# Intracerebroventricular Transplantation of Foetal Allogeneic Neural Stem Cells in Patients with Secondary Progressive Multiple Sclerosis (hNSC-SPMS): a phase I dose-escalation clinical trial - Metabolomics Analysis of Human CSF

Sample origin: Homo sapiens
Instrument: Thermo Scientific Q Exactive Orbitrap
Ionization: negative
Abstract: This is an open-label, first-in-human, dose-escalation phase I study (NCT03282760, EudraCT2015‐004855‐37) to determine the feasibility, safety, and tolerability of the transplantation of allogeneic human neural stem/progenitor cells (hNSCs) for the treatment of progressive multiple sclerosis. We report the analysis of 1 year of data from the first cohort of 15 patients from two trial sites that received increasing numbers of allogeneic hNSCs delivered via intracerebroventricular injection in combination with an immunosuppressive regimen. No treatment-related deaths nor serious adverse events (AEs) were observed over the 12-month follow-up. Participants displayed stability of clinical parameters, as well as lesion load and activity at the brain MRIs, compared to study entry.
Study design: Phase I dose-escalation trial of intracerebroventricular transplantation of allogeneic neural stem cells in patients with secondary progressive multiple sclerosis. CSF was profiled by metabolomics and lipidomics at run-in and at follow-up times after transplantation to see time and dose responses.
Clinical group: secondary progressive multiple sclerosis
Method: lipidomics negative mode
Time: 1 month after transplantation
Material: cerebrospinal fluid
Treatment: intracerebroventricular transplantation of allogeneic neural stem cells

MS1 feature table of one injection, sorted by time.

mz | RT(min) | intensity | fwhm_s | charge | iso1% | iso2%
309.0686 | 0.34 | 1.1e5 | 7 | - | - | -
413.0535 | 0.34 | 1.1e5 | 5 | - | - | -
467.0116 | 0.34 | 1.0e5 | 5 | - | - | -
708.8561 | 0.34 | 9.8e4 | 5 | - | - | -
253.0308 | 0.34 | 9.7e4 | 10 | - | - | -
240.9652 | 0.34 | 9.7e4 | 5 | - | - | -
486.8914 | 0.34 | 8.8e4 | 6 | - | - | -
164.0709 | 0.34 | 8.8e4 | 5 | - | - | -
198.8918 | 0.34 | 8.7e4 | 7 | - | - | -
331.0505 | 0.34 | 8.6e4 | 6 | - | - | -
473.0745 | 0.34 | 8.2e4 | 6 | - | - | -
600.9214 | 0.34 | 8.0e4 | 5 | - | - | -
249.0470 | 0.34 | 8.0e4 | 7 | - | - | -
512.9724 | 0.34 | 7.2e4 | 6 | - | - | -
594.9755 | 0.34 | 7.1e4 | 6 | - | - | -
303.0054 | 0.34 | 5.9e4 | 6 | - | - | -
209.0039 | 0.36 | 1.2e5 | 8 | - | - | -
878.8802 | 0.36 | 1.1e5 | 4 | - | - | -
568.9779 | 0.36 | 1.1e5 | 7 | - | - | -
984.9279 | 0.36 | 1.1e5 | 4 | - | - | -
592.9398 | 0.36 | 1.1e5 | 4 | - | - | -
674.9427 | 0.36 | 1.1e5 | 4 | - | - | -
880.9623 | 0.36 | 1.1e5 | 4 | - | - | -
902.9243 | 0.36 | 1.1e5 | 4 | - | - | -
820.9217 | 0.36 | 1.0e5 | 4 | - | - | -
730.9309 | 0.36 | 1.0e5 | 4 | - | - | -
624.8825 | 0.36 | 9.4e4 | 5 | - | - | -
796.8776 | 0.36 | 9.4e4 | 4 | - | - | -
836.9460 | 0.36 | 9.0e4 | 4 | - | - | -
706.8855 | 0.36 | 8.4e4 | 6 | - | - | -
731.0122 | 0.36 | 7.8e4 | 5 | - | - | -
331.0003 | 0.36 | 7.8e4 | 7 | - | - | -
428.9325 | 0.36 | 7.1e4 | 6 | - | - | -
1008.9706 | 0.36 | 5.1e4 | 5 | - | - | -
738.9180 | 0.38 | 1.1e5 | 5 | - | - | -
985.0100 | 0.38 | 9.7e4 | 5 | - | - | -
754.9758 | 0.38 | 9.4e4 | 4 | - | - | -
619.0203 | 0.38 | 9.1e4 | 6 | - | - | -
224.9336 | 0.38 | 8.7e4 | 7 | - | - | -
630.9605 | 0.38 | 8.4e4 | 4 | - | - | -
568.9208 | 0.38 | 5.4e4 | 5 | - | - | -
598.9554 | 0.40 | 1.2e5 | 4 | - | - | -
560.9782 | 0.40 | 9.7e4 | 6 | - | - | -
516.9520 | 0.40 | 9.2e4 | 6 | - | - | -
524.9960 | 0.40 | 8.9e4 | 7 | - | - | -
434.9485 | 0.40 | 8.6e4 | 4 | - | - | -
442.9928 | 0.40 | 8.4e4 | 6 | - | - | -
411.0238 | 0.40 | 8.1e4 | 6 | - | - | -
204.9701 | 0.40 | 7.6e4 | 5 | - | - | -
642.9813 | 0.40 | 7.0e4 | 7 | - | - | -
314.9690 | 0.40 | 6.8e4 | 4 | - | - | -
712.9634 | 0.40 | 6.3e4 | 3 | - | - | -
638.9479 | 0.40 | 6.1e4 | 3 | - | - | -
724.9848 | 0.40 | 6.1e4 | 5 | - | - | -
352.9456 | 0.40 | 6.0e4 | 3 | - | - | -
413.0038 | 0.40 | 5.8e4 | 5 | - | - | -
344.9584 | 0.40 | 5.6e4 | 5 | - | - | -
836.9827 | 0.40 | 5.4e4 | 3 | - | - | -
548.9573 | 0.40 | 5.1e4 | 3 | - | - | -
140.8405 | 0.40 | 4.8e4 | 4 | - | - | -
396.9718 | 0.41 | 1.1e5 | 7 | - | - | -
173.1036 | 0.41 | 8.5e4 | 13 | - | - | -
478.9749 | 0.41 | 7.9e4 | 5 | - | - | -
222.1244 | 0.41 | 6.9e4 | 77 | - | - | -
463.0124 | 0.41 | 5.4e4 | 11 | - | - | -
234.1247 | 0.41 | 4.6e4 | 62 | - | - | -
495.0079 | 0.41 | 4.2e4 | 3 | - | - | -
466.9539 | 0.41 | 4.0e4 | 3 | - | - | -
229.1093 | 0.41 | 3.9e4 | 42 | - | - | -
148.0506 | 0.41 | 3.6e4 | 48 | - | - | -
171.0668 | 0.41 | 3.1e4 | 43 | - | - | -
470.9970 | 0.41 | 3.1e4 | 4 | - | - | -
278.1513 | 0.41 | 2.8e4 | 15 | - | - | -
282.9581 | 0.41 | 2.6e4 | 8 | - | - | -
255.1076 | 0.42 | 7.4e4 | 9 | - | - | -
217.1091 | 0.42 | 4.8e4 | 45 | - | - | -
262.9553 | 0.42 | 4.3e4 | 3 | - | - | -
529.0380 | 0.42 | 4.2e4 | 9 | - | - | -
155.0816 | 0.42 | 4.1e4 | 72 | - | - | -
146.0237 | 0.42 | 3.8e4 | 5 | - | - | -
249.0232 | 0.42 | 3.7e4 | 3 | - | - | -
635.0012 | 0.42 | 2.8e4 | 3 | - | - | -
329.9404 | 0.42 | 2.2e4 | 7 | - | - | -
151.0390 | 0.42 | 2.1e4 | 4 | - | - | -
204.1138 | 0.43 | 5.0e4 | 62 | - | - | -
202.0981 | 0.43 | 4.8e4 | 54 | - | - | -
145.0972 | 0.43 | 4.6e4 | 12 | - | - | -
151.0503 | 0.43 | 3.8e4 | 58 | - | - | -
174.0665 | 0.43 | 3.5e4 | 53 | - | - | -
366.0338 | 0.43 | 3.1e4 | 11 | - | - | -
200.0824 | 0.43 | 2.0e4 | 48 | - | - | -
552.9997 | 0.43 | 3.7e4 | 4 | - | - | -
405.0243 | 0.43 | 2.9e4 | 4 | - | - | -
179.0930 | 0.43 | 2.5e4 | 47 | - | - | -
447.0350 | 0.44 | 1.2e5 | 12 | 1 | 31 | -
227.1011 | 0.44 | 5.6e4 | 8 | - | - | -
422.9908 | 0.44 | 2.6e4 | 6 | - | - | -
611.0412 | 0.44 | 2.0e4 | 6 | - | - | -
218.1295 | 0.44 | 1.9e4 | 38 | - | - | -
259.0828 | 0.45 | 2.0e4 | 7 | - | - | -
220.1090 | 0.46 | 4.6e4 | 53 | - | - | -
262.0977 | 0.46 | 2.9e4 | 16 | - | - | -
237.1357 | 0.46 | 2.0e4 | 41 | - | - | -
192.9580 | 0.46 | 2.0e4 | 7 | - | - | -
178.9775 | 0.46 | 1.6e4 | 7 | - | - | -
223.1085 | 0.47 | 2.2e4 | 41 | - | - | -
145.0510 | 0.47 | 1.8e4 | 41 | - | - | -
173.0824 | 0.47 | 1.7e4 | 50 | - | - | -
256.1204 | 0.47 | 1.3e4 | 32 | - | - | -
627.0191 | 0.47 | 1.1e4 | 3 | - | - | -
381.0095 | 0.48 | 5.4e4 | 14 | - | - | -
192.1137 | 0.48 | 4.8e4 | 67 | - | - | -
205.1089 | 0.48 | 4.2e4 | 49 | - | - | -
153.0660 | 0.48 | 4.2e4 | 59 | - | - | -
162.0664 | 0.48 | 3.9e4 | 43 | - | - | -
231.1249 | 0.48 | 3.0e4 | 44 | - | - | -
263.1516 | 0.48 | 2.7e4 | 56 | - | - | -
221.1042 | 0.48 | 1.9e4 | 35 | - | - | -
134.0348 | 0.48 | 1.9e4 | 52 | - | - | -
212.1402 | 0.48 | 1.4e4 | 37 | - | - | -
166.0613 | 0.48 | 1.4e4 | 39 | - | - | -
171.0767 | 0.48 | 1.3e4 | 52 | - | - | -
233.1043 | 0.48 | 1.9e4 | 35 | - | - | -
216.1237 | 0.48 | 1.7e4 | 38 | - | - | -
207.1245 | 0.48 | 1.6e4 | 38 | - | - | -
251.1513 | 0.48 | 1.5e4 | 39 | - | - | -
398.9815 | 0.48 | 1.2e4 | 8 | - | - | -
299.0065 | 0.49 | 7.3e4 | 24 | - | - | -
213.1241 | 0.49 | 2.3e4 | 46 | - | - | -
293.1622 | 0.49 | 1.1e4 | 7 | - | - | -
135.0553 | 0.50 | 2.6e4 | 42 | - | - | -
141.1905 | 0.50 | 2.6e4 | 4 | - | - | -
159.0555 | 0.50 | 1.5e4 | 58 | - | - | -
144.1020 | 0.50 | 1.0e4 | 4 | - | - | -
208.1086 | 0.51 | 4.7e4 | 58 | - | - | -
191.0932 | 0.51 | 3.4e4 | 54 | - | - | -
159.0668 | 0.51 | 2.5e4 | 42 | - | - | -
279.1717 | 0.51 | 1.5e4 | 39 | - | - | -
204.0774 | 0.51 | 1.5e4 | 36 | - | - | -
190.0979 | 0.51 | 8.5e4 | 61 | - | - | -
181.0976 | 0.51 | 8.1e4 | 61 | - | - | -
236.1402 | 0.51 | 7.2e4 | 66 | - | - | -
176.0822 | 0.51 | 7.1e4 | 70 | - | - | -
188.0823 | 0.51 | 5.2e4 | 58 | - | - | -
206.0930 | 0.51 | 4.2e4 | 53 | - | - | -
152.0819 | 0.51 | 2.8e4 | 60 | - | - | -
237.1243 | 0.51 | 2.5e4 | 42 | - | - | -
321.1198 | 0.51 | 2.1e4 | 9 | - | - | -
168.0769 | 0.51 | 2.1e4 | 55 | - | - | -
244.1203 | 0.51 | 1.6e4 | 36 | - | - | -
276.1357 | 0.51 | 1.3e4 | 36 | - | - | -
258.1249 | 0.51 | 1.3e4 | 4 | - | - | -
207.0882 | 0.51 | 1.3e4 | 36 | - | - | -
227.0936 | 0.51 | 1.2e4 | 11 | - | - | -
272.1409 | 0.51 | 1.1e4 | 30 | - | - | -
226.0288 | 0.51 | 1.1e4 | 14 | - | - | -
225.0617 | 0.52 | 8.2e4 | 9 | - | - | -
163.0868 | 0.52 | 7.7e4 | 61 | - | - | -
150.9878 | 0.52 | 7.3e4 | 7 | - | - | -
167.0817 | 0.52 | 7.0e4 | 59 | - | - | -
194.0929 | 0.52 | 4.3e4 | 44 | - | - | -
209.0667 | 0.52 | 4.3e4 | 11 | - | - | -
132.0556 | 0.52 | 3.4e4 | 54 | - | - | -
284.0303 | 0.52 | 3.4e4 | 20 | - | - | -
152.9671 | 0.52 | 2.8e4 | 10 | - | - | -
165.2610 | 0.52 | 2.3e4 | 6 | - | - | -
310.9314 | 0.52 | 1.5e4 | 4 | - | - | -
294.1826 | 0.52 | 1.5e4 | 37 | - | - | -
168.0364 | 0.52 | 1.5e4 | 7 | - | - | -
433.0194 | 0.52 | 1.4e4 | 18 | - | - | -
247.0440 | 0.52 | 1.3e4 | 2 | - | - | -
270.1360 | 0.52 | 1.2e4 | 33 | - | - | -
301.0603 | 0.52 | 1.1e4 | 2 | - | - | -
282.1825 | 0.52 | 1.0e4 | 5 | - | - | -
130.0399 | 0.53 | 3.6e4 | 65 | - | - | -
247.0313 | 0.53 | 2.1e4 | 8 | - | - | -
226.1195 | 0.53 | 1.8e4 | 46 | - | - | -
160.0871 | 0.53 | 1.3e4 | 47 | - | - | -
323.9266 | 0.53 | 1.2e4 | 4 | - | - | -
222.6790 | 0.53 | 1.2e4 | 7 | - | - | -
285.0264 | 0.54 | 3.1e4 | 17 | - | - | -
242.0378 | 0.54 | 2.7e4 | 9 | - | - | -
326.9263 | 0.54 | 1.8e4 | 4 | - | - | -
235.1088 | 0.54 | 1.4e4 | 38 | - | - | -
480.9857 | 0.54 | 1.1e4 | 2 | - | - | -
320.9276 | 0.54 | 9.8e3 | 3 | - | - | -
305.0313 | 0.54 | 4.9e4 | 7 | - | - | -
282.9952 | 0.54 | 1.2e4 | 8 | - | - | -
243.0357 | 0.55 | 2.4e4 | 9 | - | - | -
143.9904 | 0.55 | 1.7e4 | 49 | - | - | -
316.9789 | 0.55 | 1.2e4 | 13 | - | - | -
324.9256 | 0.55 | 1.2e4 | 3 | - | - | -
635.0012 | 0.55 | 9.9e3 | 4 | - | - | -
140.0706 | 0.56 | 7.6e4 | 46 | - | - | -
144.0557 | 0.56 | 2.3e4 | 48 | - | - | -
724.9848 | 0.56 | 9.4e3 | 4 | - | - | -
181.0351 | 0.56 | 3.4e4 | 13 | - | - | -
233.1294 | 0.56 | 1.9e4 | 39 | - | - | -
156.0558 | 0.56 | 1.7e4 | 40 | - | - | -
145.0760 | 0.56 | 1.4e4 | 59 | - | - | -
